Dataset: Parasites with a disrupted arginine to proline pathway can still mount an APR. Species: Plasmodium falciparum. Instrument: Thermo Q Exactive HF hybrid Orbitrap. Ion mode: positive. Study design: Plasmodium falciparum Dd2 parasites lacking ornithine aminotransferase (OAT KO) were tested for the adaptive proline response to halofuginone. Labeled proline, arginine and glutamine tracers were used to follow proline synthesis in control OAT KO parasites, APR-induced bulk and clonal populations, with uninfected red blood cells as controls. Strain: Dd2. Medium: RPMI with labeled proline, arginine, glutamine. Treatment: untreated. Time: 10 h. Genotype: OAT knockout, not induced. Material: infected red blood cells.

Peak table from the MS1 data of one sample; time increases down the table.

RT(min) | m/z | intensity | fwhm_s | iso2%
8.61 | 172.133 | 5.1e5 | 3 | -
8.61 | 74.096 | 2.0e6 | 1 | -
8.61 | 194.115 | 5.3e5 | 3 | -
8.61 | 139.988 | 4.6e5 | 2 | -
8.61 | 194.154 | 4.0e5 | 3 | -
8.61 | 140.996 | 3.9e5 | 3 | -
8.63 | 186.981 | 7.6e5 | 5 | -
8.63 | 158.027 | 2.0e6 | 3 | -
8.63 | 74.096 | 1.9e6 | 1 | -
8.63 | 143.959 | 7.7e5 | 12 | -
8.63 | 141.000 | 7.4e5 | 2 | -
8.64 | 175.053 | 1.7e6 | 4 | -
8.64 | 186.981 | 8.5e5 | 2 | -
8.64 | 118.065 | 6.8e5 | 3 | -
8.65 | 141.000 | 7.0e5 | 3 | -
8.65 | 139.988 | 4.9e5 | 1 | -
8.65 | 143.959 | 8.5e5 | 3 | -
8.65 | 197.173 | 5.2e5 | 3 | -
8.65 | 140.996 | 4.2e5 | 3 | -
8.65 | 194.154 | 3.9e5 | 2 | -
8.66 | 194.115 | 4.4e5 | 2 | -
8.66 | 74.096 | 1.9e6 | 3 | -
8.67 | 118.086 | 8.3e5 | 1 | -
8.67 | 118.065 | 7.3e5 | 2 | -
8.67 | 158.027 | 1.9e6 | 2 | -
8.67 | 139.988 | 4.6e5 | 1 | -
8.67 | 105.110 | 4.4e5 | 5 | -
8.68 | 100.075 | 3.6e6 | 1 | -
8.68 | 255.100 | 2.5e6 | 5 | 4
8.68 | 184.985 | 2.2e6 | 10 | -
8.68 | 277.082 | 5.4e5 | 5 | 5
8.68 | 172.133 | 5.4e5 | 5 | -
8.68 | 160.097 | 4.9e5 | 3 | -
8.68 | 140.996 | 4.5e5 | 4 | -
8.68 | 142.948 | 4.4e5 | 6 | -
8.68 | 132.077 | 4.4e5 | 1 | -
8.68 | 194.154 | 3.9e5 | 2 | -
8.68 | 125.986 | 6.1e5 | 3 | -
8.69 | 141.958 | 5.7e5 | 1 | -
8.69 | 182.985 | 4.0e5 | 2 | -
8.69 | 100.075 | 3.5e6 | 1 | -
8.69 | 239.106 | 1.2e6 | 8 | -
8.69 | 186.981 | 8.5e5 | 2 | -
8.70 | 158.027 | 2.1e6 | 2 | -
8.70 | 74.096 | 1.8e6 | 1 | -
8.70 | 141.000 | 7.4e5 | 2 | -
8.71 | 118.065 | 7.1e5 | 2 | -
8.71 | 100.075 | 3.4e6 | 3 | -
8.71 | 124.087 | 1.1e6 | 2 | -
8.71 | 118.086 | 1.0e6 | 4 | -
8.71 | 143.959 | 8.3e5 | 4 | -
8.71 | 141.958 | 6.4e5 | 2 | -
8.71 | 182.985 | 6.2e5 | 2 | -
8.71 | 139.988 | 5.5e5 | 1 | -
8.71 | 197.173 | 5.5e5 | 4 | -
8.71 | 194.115 | 5.3e5 | 3 | -
8.71 | 144.982 | 8.4e5 | 5 | -
8.71 | 163.133 | 6.3e5 | 4 | -
8.72 | 124.087 | 1.1e6 | 2 | -
8.73 | 186.981 | 7.7e5 | 6 | -
8.73 | 141.000 | 6.9e5 | 1 | -
8.73 | 118.065 | 6.6e5 | 1 | -
8.73 | 139.988 | 4.7e5 | 1 | -
8.73 | 110.009 | 2.2e6 | 1 | -
8.74 | 172.133 | 5.6e5 | 1 | -
8.74 | 125.986 | 5.2e5 | 2 | -
8.74 | 153.033 | 8.4e5 | 2 | -
8.74 | 112.006 | 4.3e5 | 2 | -
8.75 | 139.988 | 4.6e5 | 10 | -
8.75 | 210.196 | 1.8e6 | 3 | 1
8.75 | 118.086 | 8.9e5 | 1 | -
8.75 | 140.996 | 3.9e5 | 5 | -
8.75 | 74.096 | 1.8e6 | 2 | -
8.76 | 184.986 | 1.9e6 | 6 | -
8.76 | 146.980 | 4.1e5 | 5 | -
8.76 | 128.019 | 2.0e6 | 2 | -
8.76 | 125.986 | 4.2e5 | 3 | -
8.76 | 194.154 | 4.1e5 | 3 | -
8.77 | 118.086 | 9.7e5 | 1 | -
8.77 | 221.170 | 9.6e5 | 4 | -
8.77 | 172.133 | 5.9e5 | 4 | -
8.77 | 530.282 | 1.4e6 | 6 | -
8.77 | 112.006 | 6.2e5 | 2 | -
8.77 | 163.133 | 6.0e5 | 4 | -
8.77 | 169.046 | 4.7e5 | 2 | 15
8.78 | 100.076 | 3.4e6 | 3 | -
8.78 | 118.065 | 7.2e5 | 5 | -
8.78 | 104.107 | 3.1e6 | 4 | -
8.79 | 204.123 | 1.4e6 | 1 | -
8.80 | 128.019 | 2.3e6 | 3 | -
8.80 | 130.159 | 6.4e5 | 1 | -
8.80 | 143.959 | 6.0e5 | 2 | -
8.80 | 82.537 | 3.9e5 | 3 | -
8.81 | 118.065 | 7.0e5 | 2 | -
8.81 | 163.133 | 6.5e5 | 3 | -
8.81 | 172.133 | 5.7e5 | 6 | -
8.82 | 196.181 | 1.3e6 | 3 | -
8.82 | 100.076 | 3.7e6 | 4 | -
8.82 | 169.046 | 4.4e5 | 2 | -
8.82 | 152.036 | 1.1e6 | 6 | -
8.82 | 186.981 | 5.8e5 | 2 | -
8.82 | 143.959 | 5.5e5 | 2 | -
8.83 | 124.087 | 9.7e5 | 1 | -
8.83 | 163.133 | 6.7e5 | 1 | -
8.83 | 118.065 | 6.4e5 | 1 | -
8.83 | 197.173 | 5.0e5 | 4 | -
8.84 | 100.076 | 3.7e6 | 3 | -
8.84 | 158.027 | 2.3e6 | 9 | -
8.84 | 141.000 | 7.8e5 | 9 | -
8.85 | 74.096 | 1.9e6 | 2 | -
8.85 | 153.033 | 1.2e6 | 4 | -
8.85 | 163.133 | 7.0e5 | 1 | -
8.85 | 186.981 | 5.6e5 | 2 | -
8.85 | 110.009 | 3.9e6 | 4 | -
8.86 | 143.959 | 4.7e5 | 2 | -
8.86 | 100.075 | 3.2e6 | 2 | -
8.86 | 182.985 | 6.7e5 | 1 | -
8.86 | 141.958 | 6.0e5 | 1 | -
8.87 | 100.076 | 3.3e6 | 1 | -
8.88 | 118.065 | 6.6e5 | 1 | -
8.88 | 124.087 | 9.9e5 | 3 | -
8.88 | 144.982 | 8.7e5 | 4 | -
8.88 | 130.159 | 7.4e5 | 7 | -
8.88 | 197.173 | 5.4e5 | 5 | -
8.89 | 125.986 | 3.8e6 | 2 | -
8.89 | 163.133 | 6.4e5 | 2 | -
8.89 | 146.980 | 3.9e5 | 2 | -
8.89 | 143.997 | 4.9e5 | 1 | -
8.89 | 143.959 | 4.3e5 | 1 | -
8.89 | 194.154 | 3.8e5 | 1 | -
8.89 | 146.117 | 3.2e6 | 1 | -
8.90 | 158.027 | 2.3e6 | 2 | -
8.90 | 152.947 | 4.7e5 | 2 | -
8.90 | 110.009 | 2.4e6 | 1 | -
8.90 | 163.133 | 6.8e5 | 2 | -
8.90 | 118.065 | 6.7e5 | 3 | -
8.90 | 143.959 | 4.0e5 | 12 | -
8.91 | 74.096 | 1.9e6 | 2 | -
8.91 | 147.121 | 5.6e5 | 2 | -
8.91 | 172.133 | 5.3e5 | 2 | -
8.91 | 84.960 | 2.0e6 | 2 | -
8.91 | 143.997 | 7.6e5 | 1 | -
8.92 | 204.123 | 5.5e5 | 4 | -
8.93 | 146.980 | 4.2e5 | 2 | -
8.93 | 144.982 | 9.4e5 | 3 | -
8.93 | 124.087 | 9.0e5 | 7 | -
8.93 | 152.947 | 8.1e5 | 3 | -
8.93 | 163.133 | 6.4e5 | 3 | -
8.93 | 147.121 | 5.8e5 | 4 | -
8.93 | 197.173 | 4.7e5 | 2 | -
8.93 | 182.985 | 4.0e5 | 2 | -
8.94 | 118.086 | 2.6e6 | 6 | -
8.95 | 172.133 | 5.3e5 | 4 | -
8.95 | 194.154 | 4.0e5 | 4 | -
8.96 | 187.225 | 1.3e6 | 2 | -
8.96 | 142.026 | 4.9e5 | 1 | -
8.97 | 194.115 | 4.7e5 | 1 | -
8.97 | 84.960 | 3.5e6 | 2 | -
8.97 | 158.027 | 2.2e6 | 4 | -
8.98 | 216.085 | 1.4e6 | 27 | -
8.98 | 231.116 | 9.2e5 | 98 | -
8.99 | 100.075 | 3.7e6 | 2 | -
8.99 | 144.982 | 8.3e5 | 1 | -
8.99 | 172.133 | 5.4e5 | 3 | -
8.99 | 146.980 | 4.2e5 | 8 | -
9.00 | 84.960 | 3.4e6 | 3 | -
9.00 | 74.096 | 2.0e6 | 3 | -
9.00 | 152.947 | 8.1e5 | 5 | -
9.00 | 171.149 | 4.2e5 | 25 | -
9.00 | 188.128 | 4.2e5 | 4 | -
9.02 | 100.076 | 3.3e6 | 2 | -
9.02 | 84.960 | 3.5e6 | 2 | -
9.02 | 156.042 | 5.7e5 | 2 | -
9.03 | 119.090 | 7.6e5 | 4 | -
9.03 | 182.985 | 5.6e5 | 1 | -
9.03 | 141.958 | 5.6e5 | 1 | -
9.04 | 152.947 | 7.4e5 | 7 | -
9.04 | 141.000 | 7.8e5 | 2 | -
9.04 | 156.042 | 7.0e5 | 1 | -
9.05 | 100.075 | 3.6e6 | 5 | -
9.05 | 142.026 | 3.3e6 | 4 | -
9.05 | 131.118 | 2.7e6 | 1 | -
9.05 | 140.068 | 1.3e6 | 3 | -
9.05 | 124.087 | 9.1e5 | 4 | -
9.05 | 130.159 | 7.3e5 | 12 | -
9.05 | 163.133 | 6.9e5 | 5 | -
9.05 | 143.997 | 1.3e6 | 11 | -
9.05 | 144.982 | 9.2e5 | 1 | -
9.05 | 164.008 | 5.9e5 | 3 | -
9.05 | 172.133 | 5.6e5 | 2 | -
9.05 | 90.526 | 3.9e5 | 12 | -
9.06 | 164.008 | 5.3e5 | 2 | -
9.08 | 309.137 | 1.4e6 | 4 | 4
9.08 | 104.107 | 4.5e5 | 8 | -
9.08 | 188.074 | 5.2e5 | 4 | 7
9.09 | 142.026 | 3.4e6 | 8 | -
9.10 | 84.960 | 3.0e6 | 2 | -
9.10 | 132.121 | 7.3e5 | 4 | -
9.10 | 146.980 | 4.3e5 | 4 | -
9.10 | 141.000 | 8.0e5 | 3 | -
9.10 | 118.065 | 7.5e5 | 1 | -
9.10 | 172.133 | 5.5e5 | 3 | -
9.12 | 162.112 | 5.0e5 | 6 | -
9.12 | 100.075 | 3.5e6 | 2 | -
9.12 | 158.027 | 2.2e6 | 6 | -
9.13 | 143.997 | 1.2e6 | 2 | -
9.13 | 163.133 | 6.8e5 | 2 | -
9.13 | 74.096 | 1.8e6 | 2 | -
9.13 | 172.133 | 5.6e5 | 1 | -
9.14 | 140.068 | 2.4e6 | 6 | -
9.14 | 156.042 | 1.1e6 | 8 | -
9.14 | 124.087 | 9.0e5 | 4 | -
9.15 | 84.960 | 3.1e6 | 3 | -
9.16 | 143.997 | 1.1e6 | 2 | -
9.17 | 146.980 | 4.0e5 | 23 | -
9.18 | 158.027 | 2.2e6 | 5 | -
9.18 | 74.096 | 1.7e6 | 5 | -
9.18 | 171.149 | 3.9e5 | 2 | -
9.18 | 187.225 | 1.1e6 | 2 | -
9.19 | 279.093 | 1.0e6 | 74 | -
9.19 | 144.982 | 8.6e5 | 3 | -
9.19 | 196.169 | 4.1e6 | 28 | -
9.19 | 84.960 | 2.8e6 | 3 | -
9.19 | 143.997 | 1.1e6 | 2 | -
9.19 | 124.087 | 7.9e5 | 2 | -
9.19 | 163.133 | 6.8e5 | 5 | -
9.20 | 172.133 | 5.3e5 | 2 | -
9.20 | 182.985 | 4.4e5 | 1 | -
9.20 | 141.958 | 4.0e5 | 3 | -
9.21 | 143.997 | 9.4e5 | 5 | -
9.21 | 124.087 | 7.7e5 | 1 | -
9.22 | 119.090 | 6.6e5 | 7 | -
9.23 | 375.223 | 9.2e5 | 6 | -
9.23 | 74.096 | 1.6e6 | 1 | -
9.23 | 144.982 | 8.7e5 | 6 | -
9.23 | 182.985 | 4.3e5 | 1 | -
9.24 | 141.000 | 7.9e5 | 2 | -
9.25 | 100.075 | 3.3e6 | 1 | -
9.25 | 124.087 | 7.7e5 | 3 | -
9.25 | 199.188 | 7.4e5 | 1 | -
9.25 | 152.947 | 4.6e5 | 2 | -
9.25 | 158.027 | 2.3e6 | 1 | -
9.26 | 118.065 | 7.0e5 | 2 | -
9.26 | 177.119 | 3.9e5 | 1 | -
9.26 | 163.133 | 6.9e5 | 3 | -
9.27 | 167.013 | 3.5e6 | 3 | -
9.27 | 74.096 | 1.6e6 | 4 | -
9.27 | 194.115 | 7.1e5 | 4 | -
9.27 | 131.118 | 5.4e5 | 2 | -
9.27 | 140.068 | 7.0e5 | 2 | -
9.27 | 194.154 | 4.3e5 | 4 | -
9.27 | 172.133 | 5.8e5 | 4 | -
9.28 | 124.087 | 7.6e5 | 2 | -
9.28 | 141.000 | 7.6e5 | 2 | -
9.28 | 158.027 | 1.8e6 | 2 | -
9.28 | 194.115 | 6.3e5 | 2 | -
9.29 | 178.122 | 3.2e6 | 2 | -
9.29 | 143.997 | 8.0e5 | 10 | -
9.29 | 118.065 | 7.2e5 | 1 | -
9.30 | 100.076 | 3.5e6 | 1 | -
9.30 | 664.115 | 2.6e6 | 6 | -
9.30 | 157.170 | 1.3e6 | 3 | -
9.30 | 123.055 | 7.1e5 | 3 | -
9.30 | 172.133 | 5.8e5 | 1 | -
9.30 | 178.116 | 5.6e5 | 1 | -
9.30 | 152.947 | 4.2e5 | 9 | -
9.30 | 177.114 | 3.9e5 | 3 | -
9.30 | 176.122 | 2.2e6 | 1 | -
9.31 | 187.225 | 1.2e6 | 1 | -
9.31 | 118.086 | 4.0e6 | 6 | -
9.31 | 665.119 | 6.5e5 | 6 | -
9.31 | 100.075 | 3.8e6 | 3 | -
9.32 | 158.027 | 2.5e6 | 3 | -
9.32 | 216.085 | 1.6e6 | 5 | -
9.32 | 118.065 | 8.0e5 | 3 | -
9.32 | 177.114 | 9.3e5 | 2 | -
9.32 | 141.000 | 8.8e5 | 4 | -
9.33 | 74.096 | 1.8e6 | 1 | -
9.33 | 131.118 | 3.9e5 | 6 | -
9.33 | 199.101 | 1.9e6 | 2 | -
9.33 | 123.055 | 1.0e6 | 6 | -
9.33 | 163.133 | 7.3e5 | 6 | -
9.33 | 197.173 | 5.8e5 | 22 | -
9.33 | 179.123 | 5.5e5 | 6 | -
9.34 | 142.026 | 1.4e6 | 2 | -
9.34 | 294.198 | 1.1e6 | 6 | -
9.34 | 160.093 | 4.3e5 | 3 | -
9.35 | 351.230 | 1.1e6 | 4 | -
9.35 | 144.982 | 7.6e5 | 4 | -
9.35 | 124.087 | 8.0e5 | 7 | -
9.35 | 447.067 | 6.2e5 | 5 | -
9.35 | 118.071 | 5.5e5 | 3 | -
9.35 | 194.154 | 4.6e5 | 29 | -
9.35 | 100.076 | 3.7e6 | 4 | -
9.35 | 353.231 | 3.3e6 | 4 | -
9.35 | 167.013 | 2.8e6 | 4 | -
9.35 | 176.116 | 1.1e6 | 6 | -
9.35 | 199.188 | 8.0e5 | 5 | -
9.35 | 130.159 | 7.7e5 | 7 | -
9.35 | 172.133 | 6.6e5 | 3 | -
9.35 | 375.212 | 5.4e5 | 4 | -
9.36 | 178.116 | 1.6e6 | 3 | -
9.36 | 130.097 | 8.3e5 | 6 | 23
9.36 | 324.058 | 5.5e5 | 6 | -
9.37 | 118.065 | 7.6e5 | 2 | -
9.37 | 320.213 | 6.3e5 | 4 | -
9.37 | 176.122 | 3.6e6 | 6 | -
9.38 | 199.101 | 2.1e6 | 6 | -
9.38 | 216.085 | 1.5e6 | 9 | -
9.38 | 177.115 | 6.3e5 | 1 | -
9.39 | 142.026 | 1.2e6 | 4 | -
9.39 | 178.123 | 3.8e6 | 1 | -
9.39 | 187.225 | 1.3e6 | 2 | -
9.39 | 172.133 | 5.8e5 | 2 | -
9.40 | 116.071 | 1.9e6 | 1 | -
9.40 | 118.065 | 7.9e5 | 1 | -
9.41 | 117.087 | 2.8e6 | 1 | -
9.41 | 182.985 | 4.2e5 | 3 | -
9.41 | 100.075 | 3.8e6 | 3 | -
9.41 | 118.086 | 3.0e6 | 1 | -
9.41 | 156.077 | 2.9e6 | 3 | -
9.41 | 124.087 | 8.0e5 | 13 | -
9.41 | 144.982 | 7.6e5 | 8 | -
9.41 | 141.958 | 5.4e5 | 4 | -
9.42 | 167.013 | 2.7e6 | 3 | -
9.42 | 157.079 | 7.8e5 | 1 | -
9.42 | 74.096 | 1.7e6 | 2 | -
9.42 | 156.077 | 3.4e6 | 3 | -
9.43 | 71.062 | 1.1e6 | 1 | -
9.43 | 163.133 | 7.3e5 | 17 | -
9.43 | 155.079 | 1.4e6 | 1 | -
9.45 | 125.986 | 4.1e6 | 1 | -
9.45 | 167.013 | 2.0e6 | 1 | -
9.45 | 70.065 | 1.3e6 | 4 | 8
9.45 | 187.225 | 1.3e6 | 3 | -
9.45 | 179.061 | 9.4e5 | 2 | -
9.45 | 134.094 | 8.8e5 | 4 | -
9.45 | 219.050 | 7.1e5 | 3 | -
9.45 | 217.049 | 4.3e5 | 5 | -
9.45 | 155.079 | 2.3e6 | 1 | -
9.45 | 141.000 | 7.9e5 | 7 | -
9.46 | 125.986 | 4.1e6 | 1 | -
9.46 | 71.062 | 2.1e6 | 3 | -
9.46 | 177.061 | 6.0e5 | 5 | -
9.46 | 137.102 | 4.6e5 | 4 | -
9.47 | 74.096 | 1.6e6 | 1 | -
9.47 | 72.081 | 3.6e6 | 1 | -
9.47 | 158.027 | 2.7e6 | 1 | -
9.48 | 155.079 | 2.3e6 | 2 | -
9.48 | 219.050 | 6.3e5 | 3 | -
9.48 | 173.053 | 4.7e5 | 4 | -
9.49 | 125.986 | 3.9e6 | 6 | -
9.49 | 147.113 | 7.6e5 | 1 | -
9.49 | 100.075 | 3.7e6 | 4 | -
9.49 | 155.079 | 1.9e6 | 2 | -
9.50 | 74.096 | 1.5e6 | 2 | -
9.50 | 84.960 | 1.3e6 | 2 | -
9.50 | 173.053 | 3.9e5 | 2 | -
9.50 | 90.104 | 1.2e6 | 2 | -
9.50 | 142.026 | 8.8e5 | 13 | -
9.50 | 144.982 | 6.9e5 | 7 | -
9.51 | 167.013 | 1.6e6 | 2 | -
9.51 | 119.075 | 1.1e6 | 2 | -
9.51 | 84.081 | 1.9e6 | 1 | -
9.52 | 74.096 | 1.3e6 | 4 | -
9.52 | 141.000 | 9.3e5 | 1 | -
9.52 | 136.101 | 1.7e6 | 4 | -
9.52 | 191.076 | 1.7e6 | 1 | -
9.52 | 163.144 | 4.1e5 | 4 | -
9.52 | 90.104 | 1.8e6 | 3 | -
9.53 | 129.102 | 1.5e6 | 2 | -
9.54 | 73.078 | 2.1e6 | 4 | -
9.55 | 189.134 | 3.9e6 | 3 | 13
9.55 | 148.110 | 2.0e6 | 2 | -
9.55 | 219.141 | 4.0e5 | 5 | -
9.55 | 129.102 | 4.1e6 | 1 | -
9.55 | 158.027 | 2.7e6 | 4 | -
9.56 | 115.087 | 2.6e6 | 4 | -
9.56 | 185.069 | 9.2e5 | 6 | -
9.56 | 477.270 | 4.4e5 | 3 | -
9.56 | 189.134 | 2.9e6 | 3 | -
9.56 | 231.065 | 1.4e6 | 6 | -
9.56 | 101.107 | 4.6e5 | 5 | -
9.56 | 331.164 | 4.4e5 | 4 | -
9.56 | 689.320 | 4.3e5 | 3 | -
9.57 | 359.163 | 2.2e6 | 4 | -
9.57 | 521.234 | 4.9e5 | 3 | -
9.57 | 100.075 | 3.6e6 | 7 | -
9.57 | 527.251 | 1.1e6 | 4 | -
9.58 | 309.165 | 1.7e6 | 6 | -
9.58 | 331.147 | 1.0e6 | 6 | -
9.59 | 90.104 | 1.2e6 | 3 | -
9.61 | 167.013 | 1.5e6 | 6 | -
9.62 | 131.090 | 2.2e6 | 1 | -
9.62 | 102.091 | 4.4e5 | 7 | -
9.63 | 118.086 | 2.0e6 | 2 | -
9.63 | 129.102 | 1.9e6 | 3 | -
9.63 | 118.065 | 7.1e5 | 1 | -
9.64 | 115.087 | 1.1e6 | 3 | -
9.64 | 90.104 | 7.2e5 | 2 | -
